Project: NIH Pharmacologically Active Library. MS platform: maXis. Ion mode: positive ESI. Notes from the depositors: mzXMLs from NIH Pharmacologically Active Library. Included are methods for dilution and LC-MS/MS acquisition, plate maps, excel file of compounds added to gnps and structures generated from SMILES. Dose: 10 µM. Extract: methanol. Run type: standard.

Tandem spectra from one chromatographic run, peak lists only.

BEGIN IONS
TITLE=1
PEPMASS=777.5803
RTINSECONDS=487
146.082 69
158.968 100
181.088 71
226.949 86
314.197 53
373.101 58
409.263 58
450.736 58
518.995 58
532.016 65
612.417 65
619.663 56
694.024 54
774.843 62
END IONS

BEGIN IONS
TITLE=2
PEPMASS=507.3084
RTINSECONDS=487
123.125 19
133.983 19
214.126 22
215.103 22
251.207 21
259.145 19
278.808 18
291.257 18
308.208 22
321.134 22
377.199 28
463.266 19
477.176 22
505.329 100
END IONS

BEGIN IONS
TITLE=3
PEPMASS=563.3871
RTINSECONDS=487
135.122 19
137.023 20
140.078 17
184.885 16
225.889 16
311.905 15
419.338 14
440.080 17
487.285 13
537.115 16
561.327 15
561.397 43
561.448 18
563.379 100
END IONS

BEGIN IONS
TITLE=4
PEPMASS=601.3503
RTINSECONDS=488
96.896 3
98.984 4
117.088 3
185.112 3
194.999 3
226.947 5
256.123 3
342.302 3
359.884 3
519.239 3
554.860 3
599.053 4
599.323 5
601.342 100
END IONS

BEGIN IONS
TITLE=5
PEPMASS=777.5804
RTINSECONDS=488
149.065 100
170.118 84
174.129 98
197.120 77
198.046 72
205.105 81
226.950 73
416.278 67
447.292 69
601.339 89
686.430 75
693.999 91
765.872 73
775.269 91
END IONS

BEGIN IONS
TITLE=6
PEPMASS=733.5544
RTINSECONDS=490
165.944 62
226.953 100
272.125 61
307.900 54
313.344 52
393.019 54
490.333 55
491.056 55
518.667 56
547.723 89
729.988 60
731.150 70
731.507 93
731.569 76
END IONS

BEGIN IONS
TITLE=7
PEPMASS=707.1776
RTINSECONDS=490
114.920 47
195.088 46
224.989 46
226.044 50
227.054 51
257.165 46
282.044 50
361.029 77
429.272 47
474.331 49
488.048 50
627.918 48
668.470 48
705.523 100
END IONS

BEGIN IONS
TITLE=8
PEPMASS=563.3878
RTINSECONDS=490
90.981 68
127.038 63
161.060 61
173.080 62
184.106 55
225.195 58
264.901 55
351.304 65
435.171 55
522.241 57
554.784 65
560.405 57
561.386 95
561.498 100
END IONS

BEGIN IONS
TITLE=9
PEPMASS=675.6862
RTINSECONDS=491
114.094 13
121.101 18
128.111 12
135.118 26
139.148 14
149.133 14
153.128 12
212.204 11
240.230 11
303.304 28
321.314 51
322.316 18
338.341 100
339.345 24
END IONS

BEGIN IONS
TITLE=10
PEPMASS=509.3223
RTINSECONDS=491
155.963 32
163.968 34
185.881 34
199.137 28
209.146 30
229.206 34
265.783 38
326.036 34
336.285 31
351.117 28
506.328 61
507.321 100
507.411 39
507.464 31
END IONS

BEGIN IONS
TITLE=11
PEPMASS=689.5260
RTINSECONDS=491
129.988 8
133.086 8
148.089 7
149.042 8
283.047 9
354.163 8
389.244 7
625.351 7
658.370 8
678.878 8
687.474 8
687.505 8
687.827 12
689.518 100
END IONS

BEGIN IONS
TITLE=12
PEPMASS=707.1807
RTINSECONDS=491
158.970 32
207.035 32
221.862 42
225.080 34
282.064 32
283.038 51
285.011 100
301.070 39
355.089 35
357.058 51
360.023 34
505.301 34
587.278 32
705.493 54
END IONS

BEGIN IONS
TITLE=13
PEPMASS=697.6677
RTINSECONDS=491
175.130 26
283.040 31
285.009 43
299.056 29
355.067 25
360.322 100
361.323 39
429.087 28
451.284 26
555.473 28
645.372 39
645.716 25
683.564 28
695.442 63
END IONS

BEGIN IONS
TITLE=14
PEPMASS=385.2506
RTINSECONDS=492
46.965 17
102.012 61
104.010 16
117.062 16
118.976 18
126.970 18
158.098 17
160.995 100
161.993 18
163.993 20
184.893 16
186.101 18
273.121 67
274.124 31
END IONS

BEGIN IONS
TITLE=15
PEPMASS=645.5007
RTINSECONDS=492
118.093 41
132.985 42
145.910 40
197.198 45
204.091 51
253.102 40
385.230 50
396.836 45
479.277 67
500.352 42
535.332 82
641.946 40
643.418 100
643.983 41
END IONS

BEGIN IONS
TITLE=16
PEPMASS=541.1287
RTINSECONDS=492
163.118 20
173.098 26
185.895 19
209.108 20
265.187 20
268.278 21
285.016 19
346.964 22
385.343 21
495.826 23
539.359 19
539.413 29
539.505 19
541.122 100
END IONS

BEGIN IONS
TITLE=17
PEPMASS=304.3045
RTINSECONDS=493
91.056 100
145.099 29
147.108 24
149.987 31
158.101 22
171.075 22
193.186 24
212.239 73
213.256 25
218.105 24
243.106 24
261.148 24
272.138 23
288.167 22
END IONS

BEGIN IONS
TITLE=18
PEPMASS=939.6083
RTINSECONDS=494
153.049 43
201.190 48
219.178 100
235.156 44
322.692 46
338.322 48
349.353 42
527.314 59
596.916 46
661.404 70
694.373 47
793.580 43
865.538 41
937.576 79
END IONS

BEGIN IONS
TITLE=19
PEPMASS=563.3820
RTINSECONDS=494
191.175 17
200.956 14
226.958 15
256.100 15
342.891 13
361.857 15
373.947 13
433.334 14
449.233 14
516.522 18
521.305 16
560.363 18
561.404 23
563.376 100
END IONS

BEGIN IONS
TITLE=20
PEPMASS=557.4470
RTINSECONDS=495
132.083 9
224.134 10
284.795 9
346.265 8
361.207 9
393.265 9
417.351 9
554.379 8
554.415 8
554.560 8
554.871 11
555.457 17
555.857 8
557.440 100
END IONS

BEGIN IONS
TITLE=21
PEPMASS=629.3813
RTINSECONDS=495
125.136 96
159.099 96
216.135 94
284.070 84
293.871 88
328.251 88
388.178 94
396.246 100
422.752 94
424.136 86
437.216 92
517.490 98
605.118 98
626.393 98
END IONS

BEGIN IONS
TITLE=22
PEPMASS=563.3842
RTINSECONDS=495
124.123 32
127.096 24
140.847 27
175.967 24
181.080 24
283.953 25
389.245 29
451.252 28
519.376 26
521.328 30
523.375 25
533.352 24
561.383 100
561.457 39
END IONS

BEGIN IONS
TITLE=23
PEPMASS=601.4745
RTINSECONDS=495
98.980 46
167.074 43
169.195 39
184.982 42
227.111 42
237.004 44
275.108 39
280.175 42
312.816 71
328.175 100
329.178 43
541.315 51
576.367 37
599.393 39
END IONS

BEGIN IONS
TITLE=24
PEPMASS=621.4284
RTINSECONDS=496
228.207 35
311.153 41
327.088 38
333.053 43
371.949 37
383.136 37
473.405 32
474.306 31
551.331 34
568.392 33
604.913 34
617.727 32
618.137 53
619.406 100
END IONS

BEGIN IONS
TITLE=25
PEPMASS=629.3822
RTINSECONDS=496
122.091 60
226.020 63
262.252 64
288.146 73
313.213 74
330.240 67
353.700 73
401.205 73
539.565 77
557.333 83
569.383 66
622.906 71
626.388 66
627.404 100
END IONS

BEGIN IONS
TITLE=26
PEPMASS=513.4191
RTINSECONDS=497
63.995 8
183.830 9
187.113 9
233.119 9
257.117 10
274.791 11
302.189 10
382.797 10
413.246 9
471.306 9
485.266 10
485.532 10
498.316 12
513.412 100
END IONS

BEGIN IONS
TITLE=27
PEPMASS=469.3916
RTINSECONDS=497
95.073 13
104.973 15
106.056 15
109.074 18
158.960 13
161.138 15
185.892 14
199.171 14
211.878 12
237.969 15
254.158 13
330.193 14
411.278 13
469.386 100
END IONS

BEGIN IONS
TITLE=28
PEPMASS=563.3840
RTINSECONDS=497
95.085 49
158.969 45
161.027 45
173.082 48
226.955 79
250.954 43
264.872 39
282.291 41
383.256 41
389.339 43
460.259 45
520.473 39
561.308 62
561.396 100
END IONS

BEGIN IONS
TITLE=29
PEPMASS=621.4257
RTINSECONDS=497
134.989 90
153.086 72
204.079 100
250.944 77
310.198 75
311.301 75
395.268 72
430.892 75
495.263 93
511.837 78
581.735 75
602.516 87
619.405 95
619.590 73
END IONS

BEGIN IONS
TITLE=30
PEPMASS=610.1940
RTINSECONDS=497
207.034 45
221.085 98
222.091 52
258.066 51
267.000 57
285.014 57
299.064 44
355.077 100
356.074 43
384.147 52
400.982 51
418.999 44
440.206 41
495.268 85
END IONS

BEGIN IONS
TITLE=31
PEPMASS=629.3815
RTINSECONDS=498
184.900 11
214.960 9
236.158 10
331.228 11
361.138 9
392.223 12
503.072 9
543.414 9
586.873 9
599.218 9
618.834 8
627.260 14
627.386 14
629.373 100
END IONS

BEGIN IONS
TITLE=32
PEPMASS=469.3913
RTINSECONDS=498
130.000 100
135.118 95
140.141 72
205.926 72
232.205 77
236.113 74
313.273 75
343.212 77
344.814 95
350.149 75
356.174 75
381.322 86
466.463 74
467.370 97
END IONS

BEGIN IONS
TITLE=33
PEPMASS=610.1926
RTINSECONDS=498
149.048 71
221.084 44
239.085 48
240.097 38
266.999 100
285.015 42
299.065 72
355.076 66
384.136 43
400.985 71
418.990 38
439.209 48
495.265 40
551.325 43
END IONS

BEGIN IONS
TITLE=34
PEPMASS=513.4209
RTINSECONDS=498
103.057 83
121.101 77
155.090 83
168.174 78
184.891 75
187.192 90
200.860 78
214.111 80
233.803 78
298.938 82
356.389 87
363.789 75
476.497 82
511.348 100
END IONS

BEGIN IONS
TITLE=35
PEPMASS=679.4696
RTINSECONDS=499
158.960 49
171.155 59
180.147 58
283.245 54
289.208 49
361.166 54
495.262 58
508.295 51
525.808 66
663.391 53
676.497 49
676.910 50
677.275 55
677.466 100
END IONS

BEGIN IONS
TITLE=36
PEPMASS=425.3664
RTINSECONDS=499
74.994 53
123.120 49
141.017 65
147.079 67
172.081 49
180.981 71
208.117 51
209.120 64
278.177 55
346.669 76
394.082 69
407.284 49
408.293 55
423.322 100
END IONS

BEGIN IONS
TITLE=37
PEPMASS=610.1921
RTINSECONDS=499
147.068 30
149.047 58
160.051 41
266.996 23
281.053 30
285.012 41
299.062 38
300.064 22
326.966 32
344.981 23
355.067 100
368.130 24
400.994 20
495.275 22
END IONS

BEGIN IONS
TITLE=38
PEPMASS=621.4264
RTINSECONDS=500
138.134 10
333.130 14
341.371 12
345.269 10
417.254 11
495.249 15
543.698 12
581.373 10
607.093 10
617.410 15
617.484 11
619.068 10
619.925 12
621.418 100
END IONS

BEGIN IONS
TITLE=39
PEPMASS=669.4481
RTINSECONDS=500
166.111 52
182.078 49
205.110 48
267.191 44
311.285 46
311.306 43
359.726 48
385.383 44
395.280 43
469.373 41
485.441 44
495.273 48
629.374 100
667.597 69
END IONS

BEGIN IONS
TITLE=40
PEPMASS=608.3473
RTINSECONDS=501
160.052 78
221.086 39
239.092 24
267.000 30
281.053 54
282.053 27
285.008 21
300.068 28
355.072 71
356.073 40
368.130 100
470.271 40
471.277 29
608.342 57
END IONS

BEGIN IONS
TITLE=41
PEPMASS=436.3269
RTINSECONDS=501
184.888 4
324.204 2
351.219 5
364.225 4
365.232 3
378.236 3
379.231 3
380.259 18
381.260 7
406.277 7
420.289 10
421.296 6
422.308 2
436.321 100
END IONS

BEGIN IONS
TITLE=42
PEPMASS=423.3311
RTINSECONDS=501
97.884 5
111.041 4
167.865 4
202.106 5
240.178 5
351.232 6
377.247 7
391.270 6
393.276 10
393.282 7
407.297 21
408.168 5
408.289 9
423.326 100
END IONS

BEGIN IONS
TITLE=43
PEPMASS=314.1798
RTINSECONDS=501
91.053 88
94.947 50
105.067 45
119.088 54
131.070 47
158.099 60
170.092 49
174.094 48
174.126 47
176.109 100
177.109 53
210.133 53
297.101 45
312.239 57
END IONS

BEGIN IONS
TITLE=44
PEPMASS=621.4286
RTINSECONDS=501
146.118 61
165.079 84
235.041 64
291.879 71
333.181 62
340.351 59
358.365 58
363.177 67
369.232 65
417.831 78
511.289 65
575.503 68
619.376 70
619.417 100
END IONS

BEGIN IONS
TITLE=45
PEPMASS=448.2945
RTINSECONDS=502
98.103 63
105.001 60
174.129 81
226.174 60
226.958 59
250.104 54
268.223 61
316.173 53
369.298 51
389.171 69
409.235 54
445.315 54
446.298 57
448.295 100
END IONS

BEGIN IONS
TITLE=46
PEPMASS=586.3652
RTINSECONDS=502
105.002 47
107.051 9
117.067 10
129.071 9
130.066 9
146.061 14
174.093 35
175.099 100
176.108 18
177.040 14
195.050 10
207.072 9
208.080 11
448.290 9
END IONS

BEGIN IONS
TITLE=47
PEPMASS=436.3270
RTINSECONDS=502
101.080 24
118.066 25
153.072 22
304.682 22
350.208 29
351.215 41
364.220 35
380.260 100
381.253 63
382.151 24
406.275 30
420.290 96
421.290 45
422.309 26
END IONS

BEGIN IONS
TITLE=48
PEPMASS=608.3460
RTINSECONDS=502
149.047 90
150.048 38
160.049 37
221.085 65
222.085 49
267.003 66
281.052 53
285.008 65
299.061 67
355.072 100
356.075 67
400.982 55
415.037 50
605.394 35
END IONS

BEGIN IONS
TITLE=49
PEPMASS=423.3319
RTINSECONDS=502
79.913 65
149.102 59
173.138 78
191.803 62
199.003 62
211.134 67
218.926 68
309.134 58
377.242 63
393.281 95
407.289 67
408.286 100
420.280 58
421.219 59
END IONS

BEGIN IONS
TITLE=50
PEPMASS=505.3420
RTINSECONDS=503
135.041 20
155.066 20
181.909 19
224.128 24
236.131 21
256.174 21
258.223 20
273.197 24
284.813 21
312.229 19
334.148 23
424.247 20
503.341 21
505.340 100
END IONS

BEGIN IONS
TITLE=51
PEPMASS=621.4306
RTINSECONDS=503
122.094 34
123.090 50
132.990 33
215.024 35
226.953 33
259.110 38
515.361 33
545.338 40
579.363 36
581.365 34
604.361 33
619.305 34
619.404 50
619.474 100
END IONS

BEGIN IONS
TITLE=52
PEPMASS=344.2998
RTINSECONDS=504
160.090 3
174.090 4
202.119 3
230.154 5
232.166 3
245.175 3
258.183 7
300.234 3
314.251 8
315.255 3
328.264 52
329.271 27
330.277 4
344.295 100
END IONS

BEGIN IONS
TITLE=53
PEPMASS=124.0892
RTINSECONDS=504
92.052 28
106.068 47
107.074 100
108.068 32
109.072 31
120.084 31
121.088 25
121.973 19
122.095 23
END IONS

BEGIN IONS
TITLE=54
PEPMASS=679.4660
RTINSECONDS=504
157.109 58
283.259 56
374.776 70
375.146 56
437.771 56
463.965 74
496.839 57
511.264 71
567.311 78
615.578 59
647.429 54
648.432 57
663.034 55
676.438 100
END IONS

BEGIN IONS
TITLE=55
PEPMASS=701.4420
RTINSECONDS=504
117.058 63
184.901 100
226.954 85
336.221 66
353.207 63
356.074 65
399.180 85
434.139 66
441.200 65
591.377 65
633.748 81
633.914 71
699.382 78
699.467 71
END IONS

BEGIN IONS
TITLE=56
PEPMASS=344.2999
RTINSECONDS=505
174.092 12
230.158 18
231.166 16
244.177 12
273.895 11
288.231 15
289.242 18
312.242 15
314.250 20
315.245 14
328.261 46
329.271 18
330.280 19
344.295 100
END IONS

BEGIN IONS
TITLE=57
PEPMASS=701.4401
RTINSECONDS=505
103.047 16
163.105 17
223.059 15
291.899 17
341.015 16
351.715 16
372.171 18
386.267 16
542.418 15
597.452 18
615.439 19
698.965 16
699.483 27
701.430 100
END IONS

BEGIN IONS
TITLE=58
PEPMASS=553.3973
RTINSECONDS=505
107.965 18
128.959 17
135.001 19
158.961 20
184.993 21
245.211 17
284.308 19
316.226 21
403.214 23
411.295 18
498.299 19
550.629 37
551.360 35
553.391 100
END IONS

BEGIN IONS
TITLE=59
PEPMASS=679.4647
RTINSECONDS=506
122.101 63
128.959 51
158.963 68
360.931 56
455.189 74
467.917 57
511.255 80
539.326 62
567.387 53
623.375 100
624.378 78
675.488 52
675.700 51
677.444 98
END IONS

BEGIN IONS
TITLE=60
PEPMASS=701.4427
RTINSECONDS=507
183.014 95
186.131 73
192.106 91
207.953 67
226.948 100
237.144 86
265.168 69
389.120 95
546.323 67
553.412 73
621.432 69
658.275 69
698.939 91
699.480 92
END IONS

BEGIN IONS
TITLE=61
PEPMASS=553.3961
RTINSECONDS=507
109.076 16
110.875 17
126.068 13
132.080 17
181.051 14
198.896 14
237.157 19
263.198 20
273.125 18
443.221 15
479.330 18
550.615 47
551.367 24
553.390 100
END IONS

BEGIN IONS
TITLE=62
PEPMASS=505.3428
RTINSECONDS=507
96.924 15
108.075 16
109.112 21
129.998 17
137.132 23
225.106 27
232.224 16
277.198 22
287.151 18
366.251 16
463.313 15
502.348 18
503.421 25
505.337 100
END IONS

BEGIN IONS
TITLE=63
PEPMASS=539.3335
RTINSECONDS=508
94.071 9
105.888 6
129.984 6
291.892 6
338.026 6
365.182 8
441.213 29
443.221 8
483.259 8
497.280 100
498.281 45
499.280 8
537.339 9
539.341 15
END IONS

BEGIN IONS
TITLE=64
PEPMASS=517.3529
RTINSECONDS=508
132.060 14
158.967 14
158.988 16
251.047 100
252.052 29
307.105 49
308.106 23
316.268 14
357.194 13
363.170 45
364.169 40
410.230 13
515.358 37
515.433 14
END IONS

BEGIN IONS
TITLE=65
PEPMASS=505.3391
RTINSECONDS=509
126.133 55
129.991 69
147.079 62
150.095 65
153.109 55
171.150 62
185.207 62
198.831 53
258.821 54
419.000 53
474.475 55
503.238 63
503.334 86
503.433 100
END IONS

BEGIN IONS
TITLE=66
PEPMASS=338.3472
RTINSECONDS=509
95.110 41
96.091 43
107.963 41
109.109 45
111.078 50
114.093 100
128.109 38
135.116 81
150.141 40
163.151 38
185.171 41
186.014 40
219.212 38
294.226 42
END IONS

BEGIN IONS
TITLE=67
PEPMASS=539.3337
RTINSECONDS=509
94.067 28
149.096 28
155.887 25
184.892 40
190.872 25
253.055 31
369.159 28
441.220 72
442.221 38
452.339 25
497.148 25
497.274 100
498.279 72
500.420 27
END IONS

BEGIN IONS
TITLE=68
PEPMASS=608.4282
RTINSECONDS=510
132.981 9
147.074 9
149.046 11
285.017 12
355.065 18
356.077 10
380.340 11
400.708 10
415.047 12
420.161 10
497.284 9
523.270 9
605.422 10
608.422 100
END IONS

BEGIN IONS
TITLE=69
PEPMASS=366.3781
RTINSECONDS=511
109.066 8
144.104 8
144.132 8
149.934 11
172.166 8
182.153 14
184.896 9
193.995 8
200.163 8
212.150 9
284.296 100
285.297 11
286.312 15
366.373 8
END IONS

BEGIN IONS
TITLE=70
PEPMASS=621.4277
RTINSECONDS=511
184.898 30
226.943 51
242.962 34
246.185 31
249.173 32
288.292 32
305.144 34
333.090 33
409.150 31
418.242 33
487.302 32
552.317 30
619.394 100
619.756 36
END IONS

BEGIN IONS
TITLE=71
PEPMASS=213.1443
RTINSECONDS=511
154.071 50
158.101 51
159.011 43
167.053 41
171.105 52
171.195 52
172.089 56
183.096 100
185.119 50
187.097 50
196.118 41
198.080 44
198.121 67
213.146 45
END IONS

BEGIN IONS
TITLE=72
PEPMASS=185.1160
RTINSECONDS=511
116.056 51
128.052 47
128.067 55
140.049 50
141.074 46
142.052 49
151.062 58
154.061 67
155.060 100
156.067 78
157.092 91
165.040 46
170.092 84
182.089 50
END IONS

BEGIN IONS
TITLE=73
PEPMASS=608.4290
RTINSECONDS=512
145.956 2
167.048 2
221.087 3
266.995 2
285.011 3
290.927 2
295.080 2
301.072 2
355.069 3
499.779 2
597.307 2
605.437 4
606.396 2
608.421 100
END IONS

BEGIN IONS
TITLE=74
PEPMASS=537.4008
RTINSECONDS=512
132.988 27
154.823 28
175.104 31
208.091 29
231.163 26
254.253 26
318.782 26
336.797 49
363.796 28
381.781 34
495.366 33
534.335 27
535.320 38
537.395 100
END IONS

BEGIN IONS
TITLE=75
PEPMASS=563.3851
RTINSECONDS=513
145.966 24
158.965 25
185.144 23
197.103 21
282.285 22
357.163 28
359.254 23
371.254 21
380.872 26
400.891 23
408.221 21
523.416 30
560.387 30
561.390 100
END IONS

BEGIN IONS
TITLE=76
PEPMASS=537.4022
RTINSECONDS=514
110.082 16
158.963 14
197.982 20
214.152 13
225.067 13
254.155 14
319.091 13
369.210 13
370.206 14
382.178 15
413.189 14
505.942 18
533.816 13
537.398 100
END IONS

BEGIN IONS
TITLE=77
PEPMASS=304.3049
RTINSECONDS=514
91.056 53
92.053 30
135.094 23
148.111 25
172.110 23
173.043 25
183.105 25
204.173 26
212.235 100
213.238 26
234.086 26
239.159 26
269.107 25
284.221 23
END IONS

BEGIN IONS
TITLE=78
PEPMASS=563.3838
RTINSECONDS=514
106.950 31
125.100 30
134.094 31
167.015 31
171.093 32
184.889 30
309.327 34
321.025 29
377.136 39
399.235 39
499.552 31
521.409 29
527.608 31
561.392 100
END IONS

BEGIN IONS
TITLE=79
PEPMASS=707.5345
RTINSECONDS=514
122.060 8
122.097 100
123.094 11
393.339 8
418.254 28
419.277 9
474.316 46
475.324 10
512.995 9
530.372 12
533.347 9
586.426 14
664.331 10
665.817 8
END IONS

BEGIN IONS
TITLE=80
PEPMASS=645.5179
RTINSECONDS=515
114.118 13
132.037 13
140.080 11
499.351 12
524.340 12
530.368 14
538.378 12
540.842 11
601.563 12
606.146 12
608.419 100
629.939 12
642.918 12
645.523 12
END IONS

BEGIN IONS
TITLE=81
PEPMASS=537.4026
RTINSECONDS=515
111.043 73
121.069 76
129.985 82
142.056 79
172.868 72
197.973 69
234.781 79
261.254 70
275.161 82
318.795 87
369.213 100
434.117 67
445.264 67
535.344 100
END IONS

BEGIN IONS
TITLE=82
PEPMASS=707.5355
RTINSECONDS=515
122.097 100
184.894 16
202.145 14
362.187 20
418.250 32
420.296 15
474.294 47
474.325 17
475.319 18
530.391 26
586.445 16
657.846 15
665.339 17
705.496 22
END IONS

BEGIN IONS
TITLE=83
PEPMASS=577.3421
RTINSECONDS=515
109.997 26
170.937 52
185.106 26
186.949 44
195.069 25
224.939 30
240.956 100
242.959 85
408.160 28
409.162 37
410.154 39
411.146 46
575.366 30
575.434 59
END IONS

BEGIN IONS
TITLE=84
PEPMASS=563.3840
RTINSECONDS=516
71.000 65
129.991 67
211.145 70
236.140 65
282.291 83
360.243 62
424.279 67
429.205 79
453.889 61
494.290 64
501.043 77
561.346 95
561.365 62
561.377 100
END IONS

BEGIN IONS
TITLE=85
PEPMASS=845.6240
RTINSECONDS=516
207.109 61
235.106 100
251.096 42
265.959 60
279.086 69
297.093 54
361.245 62
493.653 41
561.339 76
621.384 56
673.466 57
842.657 45
843.670 41
844.056 52
END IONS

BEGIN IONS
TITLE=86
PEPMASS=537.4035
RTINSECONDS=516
165.122 31
211.091 33
336.808 31
340.772 32
350.902 37
369.213 100
370.213 46
379.122 33
430.286 55
477.501 31
499.312 31
509.261 34
531.176 33
535.376 50
END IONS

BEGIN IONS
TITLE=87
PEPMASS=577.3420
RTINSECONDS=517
168.939 30
170.935 44
217.110 19
222.951 19
223.848 20
240.960 64
241.963 27
242.958 100
366.194 19
409.147 34
411.133 38
546.365 22
575.372 42
577.338 24
END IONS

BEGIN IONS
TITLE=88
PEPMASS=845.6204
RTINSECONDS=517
205.084 52
207.098 39
235.097 40
236.097 40
261.077 41
323.140 36
449.223 38
538.395 40
561.336 77
562.339 62
733.483 46
734.487 54
785.595 100
786.585 39
END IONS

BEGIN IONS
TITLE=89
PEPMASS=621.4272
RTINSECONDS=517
168.939 40
224.947 20
240.959 67
241.959 21
242.957 99
409.144 46
411.148 55
537.402 31
577.339 32
578.335 24
579.326 40
580.340 19
619.404 23
621.421 100
END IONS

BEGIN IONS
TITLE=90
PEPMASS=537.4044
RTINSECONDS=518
95.087 22
122.096 20
145.018 21
164.876 20
181.954 23
280.885 21
302.102 20
312.021 20
364.235 20
369.205 100
370.195 29
450.216 21
471.970 23
493.105 21
END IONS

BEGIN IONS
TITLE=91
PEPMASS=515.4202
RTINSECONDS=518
50.896 13
115.021 44
116.026 11
124.165 13
133.082 11
143.016 100
143.049 15
144.016 12
161.024 21
285.195 12
300.279 11
303.238 12
306.219 12
336.812 12
END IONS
